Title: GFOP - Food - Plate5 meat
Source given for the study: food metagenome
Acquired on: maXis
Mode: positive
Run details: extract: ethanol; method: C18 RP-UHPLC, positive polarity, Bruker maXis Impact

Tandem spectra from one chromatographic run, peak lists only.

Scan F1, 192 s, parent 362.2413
128.104 5
170.117 10
173.128 15
362.241 100

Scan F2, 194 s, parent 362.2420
105.033 5
110.070 5
120.082 5
128.106 6
129.102 4
149.013 5
170.120 9
173.130 21
362.241 100

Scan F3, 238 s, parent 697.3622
697.363 100

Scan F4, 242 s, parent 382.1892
87.037 5
89.061 13
99.047 5
111.042 9
133.088 5
161.068 6
163.026 8
177.113 4
207.059 8
233.070 10
251.078 6
261.136 12
287.156 4
303.139 22
305.156 9
322.130 5
331.175 12
347.169 14
349.182 15
357.166 4
357.667 8
375.194 11
376.198 6
379.178 19
379.680 24
380.183 12
380.688 5
382.190 100

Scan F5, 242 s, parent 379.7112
69.035 54
84.083 37
87.045 37
89.061 54
129.057 40
129.101 49
133.087 73
139.051 41
161.059 37
163.028 36
174.070 50
177.110 32
181.036 30
183.082 42
187.072 29
204.078 29
207.053 76
233.068 39
251.082 100
259.115 53
260.109 57
277.095 89
287.141 33
303.112 38
303.145 80
305.159 64
331.176 47
335.153 42
347.166 97
349.185 85
357.162 60
357.667 43
361.114 37
375.197 73

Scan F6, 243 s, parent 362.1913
89.061 33
105.035 42
163.074 30
233.066 31
359.178 31
359.688 54
362.189 100

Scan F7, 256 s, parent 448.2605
87.044 21
89.061 54
99.045 24
124.080 26
133.084 100
144.079 42
149.018 18
166.088 14
177.115 34
218.097 16
277.094 22
393.206 16
437.233 16
445.215 23

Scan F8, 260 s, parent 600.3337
87.046 18
89.061 63
95.049 7
111.046 11
131.073 8
133.085 100
137.057 6
155.069 8
173.079 7
175.097 11
177.112 36
195.119 9
199.098 13
217.107 14
239.148 6
243.123 12
261.129 21
283.175 7
287.149 18
305.156 27
306.158 5
327.200 6
349.183 32
350.184 9
375.210 8
393.210 42
437.236 41
438.236 9
463.247 6
481.262 28
482.259 7
503.239 7
525.289 17
547.271 8
565.284 7
569.320 9

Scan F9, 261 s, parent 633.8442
87.047 2
89.061 9
133.086 15
155.071 2
177.112 6
199.096 2
217.104 4
243.121 3
261.130 7
287.147 3
305.157 7
349.183 8
393.208 8
437.235 10
438.237 2
481.263 8
525.287 4
608.317 2
609.310 2
630.329 47
630.831 47
631.333 18
631.836 6
632.330 3
633.840 100

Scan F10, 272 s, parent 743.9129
87.045 6
89.060 26
111.044 4
113.059 5
131.070 4
133.086 64
134.088 4
137.059 6
155.069 5
175.096 4
177.112 17
199.097 6
239.148 4
261.133 4
287.147 8
305.157 7
327.197 5
331.175 5
349.185 8
375.199 4
393.211 10
419.224 5
437.236 10
463.254 4
481.264 12
482.263 3
525.288 11
526.293 4
569.318 6
570.316 4
613.345 5
740.393 25
740.899 27
741.393 15
741.896 4
743.905 100

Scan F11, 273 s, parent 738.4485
87.045 12
89.061 42
99.045 5
113.057 7
117.092 5
131.072 6
133.086 100
134.088 5
137.059 6
144.078 5
155.070 7
177.112 36
195.122 7
199.094 6
221.139 7
239.149 6
243.121 10
261.133 13
283.178 5
287.153 9
305.158 7
331.177 7
349.181 11
371.229 6
375.203 5
393.212 16
419.227 5
437.237 18
463.253 7
481.263 18
482.266 7
525.289 16
569.315 14
570.320 5
613.343 9
644.008 7

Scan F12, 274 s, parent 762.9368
87.045 8
89.061 41
95.049 5
111.045 4
113.058 4
131.070 8
133.086 100
137.060 8
155.070 7
175.098 4
177.112 33
199.096 6
221.138 5
239.149 7
243.121 10
261.130 7
283.173 7
287.145 10
305.160 9
327.200 9
331.178 10
349.182 13
371.231 5
375.201 7
393.210 11
419.223 7
437.238 14
463.258 5
481.264 19
525.289 17
526.294 5
569.314 14
570.313 5
613.342 8
